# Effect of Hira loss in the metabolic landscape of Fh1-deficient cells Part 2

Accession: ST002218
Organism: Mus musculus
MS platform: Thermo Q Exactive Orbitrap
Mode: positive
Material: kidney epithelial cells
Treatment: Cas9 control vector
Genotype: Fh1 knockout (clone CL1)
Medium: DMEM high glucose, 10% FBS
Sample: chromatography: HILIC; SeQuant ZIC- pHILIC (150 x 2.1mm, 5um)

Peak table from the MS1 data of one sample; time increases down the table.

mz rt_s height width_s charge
212.084 690 5.8e5 11 -
417.143 690 4.0e5 10 -
147.168 690 3.4e5 11 -
445.164 690 2.4e5 6 -
401.247 690 1.9e5 4 -
86.096 690 1.8e5 5 -
263.049 690 1.6e5 10 -
771.234 690 1.5e5 10 -
831.196 691 8.0e5 12 -
610.232 691 7.4e5 18 1
770.929 691 2.5e5 11 -
249.108 691 2.2e5 9 -
207.059 691 2.1e5 22 -
112.112 691 1.6e5 16 -
127.087 691 1.4e5 10 -
298.096 692 5.7e5 24 -
831.364 692 5.2e5 24 -
615.174 692 3.2e5 14 -
131.107 692 2.7e5 380 -
352.055 692 1.6e5 6 -
112.087 692 1.6e5 15 -
142.123 692 1.4e5 20 -
142.086 692 1.3e5 10 -
113.107 693 2.8e5 12 -
856.619 693 2.8e5 10 -
158.096 693 1.6e5 18 -
256.165 695 1.5e5 14 -
146.081 695 1.2e5 18 -
348.070 696 1.3e6 20 1
146.027 696 5.5e5 11 -
830.779 696 4.2e5 18 -
271.103 696 4.0e5 15 -
531.136 696 3.7e5 11 -
282.118 696 3.4e5 10 -
357.008 696 3.2e5 13 -
771.006 696 3.1e5 7 -
246.079 696 2.8e5 30 -
184.044 696 2.4e5 14 -
111.055 696 1.8e5 34 -
115.095 696 1.5e5 11 -
356.087 696 1.2e5 6 -
205.082 697 9.3e5 19 -
559.158 697 6.8e5 19 -
378.069 697 5.3e5 10 -
520.332 697 2.4e5 83 -
351.041 697 2.1e5 11 -
246.108 697 2.0e5 9 -
779.629 697 1.7e5 11 -
84.043 697 1.5e5 14 -
406.091 697 1.4e5 8 -
213.122 697 1.3e5 13 -
293.195 697 1.2e5 10 -
830.863 698 6.2e5 20 -
355.011 698 5.8e5 10 -
831.529 698 3.4e5 11 -
195.003 698 2.5e5 9 -
315.080 698 2.5e5 6 -
354.123 698 2.2e5 10 -
856.786 698 1.8e5 8 -
112.051 698 1.5e5 11 -
122.081 698 1.3e5 20 -
139.018 698 1.3e5 39 -
122.096 698 1.2e5 24 -
442.185 700 9.5e5 10 1
414.163 700 2.6e5 9 -
359.007 700 2.1e5 9 -
157.097 700 2.1e5 21 -
332.185 700 2.0e5 47 -
302.063 700 1.8e5 16 -
186.123 700 1.3e5 14 -
195.123 701 2.1e5 47 -
746.134 701 2.0e5 26 -
212.076 701 1.6e5 16 -
316.161 701 1.5e5 13 -
84.064 701 1.3e5 31 -
250.093 702 5.6e5 20 -
157.170 702 4.2e5 46 -
303.177 702 2.4e5 9 -
767.259 703 5.9e5 5 -
161.128 703 5.6e5 10 -
250.051 703 5.1e5 10 -
129.139 703 4.7e5 9 -
184.143 703 3.7e5 20 -
560.079 703 3.2e5 11 -
541.161 703 2.5e5 18 -
261.121 703 1.9e5 9 -
331.076 703 1.8e5 20 -
237.169 703 1.8e5 29 -
561.196 703 1.7e5 7 -
425.214 703 1.7e5 6 -
108.081 703 1.6e5 15 -
484.207 705 1.3e6 7 -
262.151 705 1.3e6 7 -
325.043 705 5.5e5 9 -
456.185 705 4.7e5 6 -
110.071 705 4.3e5 11 -
275.171 705 3.4e5 5 -
830.695 705 3.0e5 7 -
289.161 705 2.6e5 9 -
208.162 705 2.0e5 221 -
